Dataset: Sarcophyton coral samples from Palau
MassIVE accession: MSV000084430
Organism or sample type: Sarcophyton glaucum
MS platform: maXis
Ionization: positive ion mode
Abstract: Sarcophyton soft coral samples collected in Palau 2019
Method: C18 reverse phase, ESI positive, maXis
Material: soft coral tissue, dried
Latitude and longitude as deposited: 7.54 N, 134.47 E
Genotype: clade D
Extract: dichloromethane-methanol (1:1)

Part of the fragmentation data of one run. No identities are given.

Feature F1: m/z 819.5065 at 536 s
819.5059 100
816.6018 87
817.6052 62
184.0515 25
798.5939 25
104.0763 21
799.5930 20
517.2728 17
132.0755 7
543.2927 5
687.4865 5
800.6005 5
518.2790 4
763.5131 4

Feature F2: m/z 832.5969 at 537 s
786.5562 100
832.5975 87
787.5593 49
746.5217 44
104.0761 23
132.0752 20
184.0517 19
665.4936 18
747.5240 18
664.4785 15
788.5634 13
624.4463 11
814.5899 10
748.5270 8

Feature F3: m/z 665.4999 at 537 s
665.5005 100
147.9885 95
558.4845 94
540.4729 90
559.4877 40
541.4768 34
129.9759 22
333.1952 17
165.0690 15
538.5154 14
301.1686 9
560.4936 6
542.4788 6
663.4637 5

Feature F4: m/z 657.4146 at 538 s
657.4131 100
654.5652 55
371.1749 45
655.5710 27
655.4271 16
355.1789 16
325.1293 13
372.1786 12
654.3849 10
339.1808 9
339.2425 8
84.9948 7
341.1998 7
641.4351 6

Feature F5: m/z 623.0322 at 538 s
623.0312 100
540.0035 68
477.9860 27
558.0152 23
475.9898 15
338.1746 15
393.9627 13
455.9813 13
262.2386 12
413.9709 9
165.1400 9
207.1559 8
331.9432 8
415.9647 8

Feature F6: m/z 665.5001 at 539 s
665.5002 100
558.4841 96
540.4728 87
147.9882 79
541.4771 37
559.4868 36
129.9758 14
538.5189 13
560.4920 9
333.1967 8
165.0674 8
301.1669 7
542.4805 7
662.4389 5

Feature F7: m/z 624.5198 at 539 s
622.0294 100
624.5201 17
540.0042 13
477.9859 5
558.0157 4
475.9907 3

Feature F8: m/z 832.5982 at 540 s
832.5964 100
746.5234 77
786.5564 43
747.5291 40
132.0751 36
184.0516 34
665.4905 32
104.0766 29
706.4935 28
664.4770 27
787.5595 24
707.4960 21
624.4453 20
814.5828 19

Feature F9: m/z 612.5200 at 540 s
612.5188 100
297.1929 24
84.9950 20
610.5024 10
195.1539 9
177.1423 6
298.1957 5
239.2202 5
144.0765 5
257.2321 4
295.1765 3
356.2691 2
609.4109 2
97.0703 2

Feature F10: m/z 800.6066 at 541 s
800.6068 100
184.0523 40
104.0763 14
132.0751 8
185.0552 3
105.0802 1
178.0849 1

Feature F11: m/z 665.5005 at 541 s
665.4998 100
540.4727 88
558.4843 87
147.9882 78
541.4760 33
559.4872 30
129.9755 14
538.5172 14
560.4922 7
542.4798 6
663.4712 5
539.5211 5
300.2758 4
662.4483 4

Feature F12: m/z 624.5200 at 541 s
622.0290 100
624.5200 17
540.0032 12
477.9846 5
558.0150 4

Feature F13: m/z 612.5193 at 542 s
612.5194 100
297.1939 28
84.9949 20
195.1540 7
610.5029 7
177.1416 7
298.1972 5
257.2321 4
144.0769 4
355.1785 4
239.2196 4
357.1937 3
95.0534 3
356.2702 2

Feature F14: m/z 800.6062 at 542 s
800.6072 100
184.0522 31
104.0764 17
132.0749 7
185.0548 3
178.0857 2
798.6416 1
86.0631 1

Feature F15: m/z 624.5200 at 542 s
622.0287 100
624.5195 20
540.0031 12
477.9849 5
558.0142 4

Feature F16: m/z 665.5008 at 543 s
558.4843 100
665.4985 92
540.4726 92
147.9883 91
541.4767 38
559.4865 37
129.9751 18
538.5176 12
542.4780 6
560.4916 6
500.4751 5
357.1849 4
663.4602 4
285.2062 4

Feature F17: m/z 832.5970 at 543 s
832.5978 100
746.5237 100
706.4898 72
747.5261 54
665.4956 40
184.0518 39
707.4939 39
132.0750 38
104.0766 36
624.4482 30
814.5870 20
664.4798 19
829.6409 16
815.5892 14

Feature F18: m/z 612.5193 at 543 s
612.5192 100
297.1938 26
84.9951 18
195.1541 7
177.1423 7
298.1955 5
610.5029 5
239.2206 4
144.0764 4
257.2323 4
355.1787 3
357.1939 2
121.0727 2
356.2693 2

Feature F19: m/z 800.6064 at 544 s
800.6070 100
184.0520 25
104.0765 15
132.0753 6
185.0553 2
178.0861 2
472.3594 1
105.0800 1
798.6446 1
797.6256 1
797.5300 1

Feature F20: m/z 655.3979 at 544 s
325.1297 100
355.1784 60
311.1501 26
326.1329 20
339.1469 16
356.1822 9
323.1872 9
653.4260 8
653.3885 7
188.0235 7
371.1730 7
312.1519 7
339.1808 7
353.1639 6

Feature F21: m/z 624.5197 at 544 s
622.0283 100
624.5203 22
540.0038 13
477.9861 5
558.0151 4
393.9633 3

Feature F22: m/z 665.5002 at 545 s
665.4987 100
558.4847 100
147.9884 93
540.4729 91
559.4879 41
541.4761 37
538.5178 21
129.9747 15
175.0901 9
560.4873 7
663.4584 7
539.5233 6
542.4766 6
335.1705 5

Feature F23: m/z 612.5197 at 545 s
612.5193 100
297.1935 25
84.9950 21
195.1537 8
177.1417 5
298.1966 5
144.0769 5
257.2326 5
239.2206 4
610.5046 4
97.0696 3
609.4146 3
356.2705 2
610.4156 2

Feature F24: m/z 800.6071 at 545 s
800.6073 100
184.0521 31
104.0764 16
132.0750 7
185.0550 3
797.5151 2
178.0859 1
105.0795 1
508.2037 1
797.6324 1
798.5547 1

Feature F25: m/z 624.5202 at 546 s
622.0282 100
624.5200 26
540.0034 11
477.9848 4
558.0156 4
207.1550 3
393.9629 3

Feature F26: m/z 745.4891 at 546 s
745.4875 100
184.0518 49
428.3673 28
495.2892 11
493.2748 11
429.3701 6
491.2569 6
714.5542 4
687.4854 3
518.4845 3
743.5118 3
496.2935 2
715.5552 2
500.4805 2

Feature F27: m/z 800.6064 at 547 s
800.6072 100
184.0517 30
104.0765 18
132.0752 10
185.0548 3
797.5089 2
105.0797 1
178.0860 1
797.6357 1
86.0635 1
544.3634 1
798.6414 1
472.3591 1
133.0766 1

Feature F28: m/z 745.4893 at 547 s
745.4896 100
184.0519 37
493.2738 19
428.3681 15
494.2802 7
429.3720 5
714.5562 2
309.2294 2
437.1136 2
495.2840 2
185.0551 2
518.4869 2
104.0767 2
743.4976 1

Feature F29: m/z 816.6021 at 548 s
816.6014 100
798.5927 27
814.5856 24
184.0513 18
745.4930 17
104.0761 16
799.5929 12
746.4965 10
132.0748 10
760.5310 9
759.5294 4
493.2732 4
178.0853 4
813.5577 3

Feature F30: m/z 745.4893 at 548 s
745.4891 100
493.2738 25
184.0521 16
494.2787 9
428.3675 5
309.2326 2
429.3712 2
495.2803 2
471.2901 1
185.0555 1
469.2709 1
743.4990 1
217.1753 1
243.0683 1

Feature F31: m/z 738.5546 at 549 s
260.2222 100
280.2497 60
558.4855 41
243.1945 40
376.3119 39
540.4746 33
278.2342 29
522.4642 29
309.2302 27
394.3236 23
184.0517 21
261.2253 20
541.4800 17
559.4905 17

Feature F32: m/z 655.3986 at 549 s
325.1298 100
311.1497 29
326.1328 22
355.1783 19
339.1453 16
653.4305 11
371.1749 10
323.1866 10
312.1520 6
188.0238 6
356.1822 5
354.1681 4
341.1979 4
340.1515 4

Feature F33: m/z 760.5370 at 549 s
760.5392 100
184.0516 58
758.5698 8
757.5726 8
349.1885 5
757.5048 4
121.0721 3
185.0549 3
598.4784 3
743.4810 2
337.1646 2
428.3656 2
507.1568 2
346.2615 2

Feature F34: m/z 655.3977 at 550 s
325.1302 100
311.1500 27
326.1336 22
339.1468 17
355.1791 16
371.1753 9
653.4343 9
323.1866 7
188.0235 6
312.1540 6
356.1852 4
353.1638 4
354.1697 3
227.0865 3

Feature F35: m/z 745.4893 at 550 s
745.4885 100
184.0521 89
428.3684 40
429.3697 14
493.2726 12
494.2801 5
687.4838 4
185.0548 4
743.4957 4
469.2708 4
369.2882 3
518.4905 3
309.2325 3
714.5449 3

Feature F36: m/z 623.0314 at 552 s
623.0317 100
540.0037 81
477.9843 30
558.0156 24
393.9626 19
475.9891 19
455.9832 15
415.9643 11
413.9706 11
331.9437 9
541.0060 9
338.1747 7
351.9498 7
339.1808 6

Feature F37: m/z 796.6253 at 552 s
184.0521 100
104.0766 12
796.6230 7
185.0550 6
132.0749 5

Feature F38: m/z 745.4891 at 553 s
745.4890 100
497.3058 19
184.0519 15
489.2429 8
428.3676 6
498.3086 5
313.2624 3
429.3701 2
490.2450 2
469.1148 1
499.3126 1
239.2212 1
314.2651 1
743.5085 1

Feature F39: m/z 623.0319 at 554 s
623.0318 100
540.0039 84
338.1757 28
558.0154 28
477.9856 28
339.1818 20
393.9648 17
475.9890 17
455.9837 14
413.9719 12
415.9658 10
541.0064 10
351.9503 8
289.9296 7

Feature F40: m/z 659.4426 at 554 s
641.4396 100
659.4482 55
642.4429 38
355.1778 28
325.1308 22
326.1329 22
657.4479 22
656.5463 16
356.1835 11
518.4888 11
643.4453 9
657.5508 8
343.2144 8
500.4783 8

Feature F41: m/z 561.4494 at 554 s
313.2622 100
213.1456 26
231.1573 24
133.0746 21
314.2656 17
305.1983 17
147.0916 14
501.3513 10
309.2290 8
559.4324 7
105.0407 7
203.1575 7
121.0724 6
171.0950 6

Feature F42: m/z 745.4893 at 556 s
184.0518 100
745.4890 86
428.3682 41
429.3717 15
497.3080 14
489.2411 6
469.1168 5
185.0565 5
743.5576 5
743.5048 5
742.5741 5
498.3041 4
104.0764 4
84.9939 3

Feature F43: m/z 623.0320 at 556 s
623.0314 100
540.0039 77
477.9843 27
558.0156 23
455.9837 16
393.9630 16
475.9897 16
338.1738 10
541.0071 10
621.4105 10
415.9680 9
413.9703 9
331.9438 9
339.1823 8

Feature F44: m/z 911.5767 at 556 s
911.5760 100
659.3633 7
655.3310 3
660.3654 2
749.5220 1
313.2622 1
656.3364 1
314.2647 1
347.0868 1
104.0769 1
750.5234 1
661.3683 1

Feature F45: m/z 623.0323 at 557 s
623.0321 100
540.0048 75
477.9852 32
558.0161 24
621.4131 17
475.9881 15
455.9817 14
393.9623 14
415.9663 10
338.1738 10
541.0081 9
331.9440 9
413.9691 8
371.1745 7

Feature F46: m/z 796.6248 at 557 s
184.0520 100
796.6235 8
185.0558 7
104.0763 6

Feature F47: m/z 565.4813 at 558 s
313.2618 100
310.2989 26
314.2651 20
563.4268 18
282.2665 16
217.1768 14
327.3274 12
309.2302 11
562.4590 9
133.0747 8
563.3714 8
145.0749 8
283.2671 8
109.0709 7

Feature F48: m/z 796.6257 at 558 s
184.0521 100
796.6235 6
104.0767 6
185.0553 6
132.0754 3

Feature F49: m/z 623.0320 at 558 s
623.0313 100
540.0031 84
477.9842 29
558.0155 27
393.9634 19
475.9893 18
455.9836 16
413.9692 12
415.9659 11
621.4133 11
338.1754 10
351.9505 8
541.0063 8
331.9427 8

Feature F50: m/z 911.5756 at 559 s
911.5765 100
774.5554 12
104.0761 7
659.3590 7
471.2328 5
775.5527 5
415.1694 5
909.6324 4
527.2969 4
313.2625 3
184.0506 3
660.3838 3
518.3411 3
132.0758 3

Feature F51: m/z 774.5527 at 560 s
774.5527 100
184.0517 7
346.2614 2
612.4964 2
771.4980 1
771.5607 1
772.5063 1
613.5011 1
772.5664 1

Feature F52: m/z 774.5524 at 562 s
774.5528 100
184.0524 8
346.2621 2
612.4969 2
771.5591 1
771.5118 1
772.5079 1
772.6132 1
772.5626 1
185.0572 1
613.4977 1
157.0225 1
347.2672 1

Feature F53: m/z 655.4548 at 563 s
655.4550 100
399.2085 9
595.4343 5
186.0441 4
400.2115 3
653.4355 3
514.4956 3
355.1800 3
532.5063 3
334.2999 3
596.4382 2
371.1725 2
369.1948 2
283.1171 2

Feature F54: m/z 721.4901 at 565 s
721.4894 100
184.0519 21
469.2718 17
493.2731 8
470.2742 5
104.0757 5
719.5074 4
132.0751 4
718.5694 4
718.5009 3
577.5536 3
185.0580 2
85.0671 2
719.5672 2

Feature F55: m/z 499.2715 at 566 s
497.3926 100
499.2710 86
95.0543 4
181.0287 3

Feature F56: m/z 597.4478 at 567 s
597.4470 100
595.4303 73
339.1811 28
341.1983 26
343.2148 11
594.4224 8
342.2007 5
340.1839 4
217.1026 4
579.4402 3
595.3028 3
344.2149 3
137.0319 3
109.0723 2

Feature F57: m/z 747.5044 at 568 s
747.5042 100
184.0516 40
495.2881 16
493.2724 6
496.2910 4
185.0556 3
745.4993 2
428.3658 2
494.2772 2
744.5913 2
745.5882 2
311.2448 1

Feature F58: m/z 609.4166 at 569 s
609.4146 100
371.1755 36
338.1752 32
339.1814 26
355.1793 18
607.4227 14
297.1917 8
341.1982 5
372.1792 5
340.1883 5
323.1846 5
606.4645 4
353.1605 4
606.4166 4

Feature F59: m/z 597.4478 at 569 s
597.4478 100
595.4308 81
341.1980 53
339.1820 24
343.2131 12
342.2024 9
340.1866 7
594.4201 7
323.1885 4
325.1984 4
344.2197 4
338.1738 3
257.1360 2

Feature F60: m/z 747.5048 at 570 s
747.5046 100
184.0522 52
495.2896 15
493.2729 8
744.5895 4
185.0558 4
496.2896 3
745.4955 3
745.5960 3
428.3654 3
494.2698 2
603.5328 2
353.2943 2
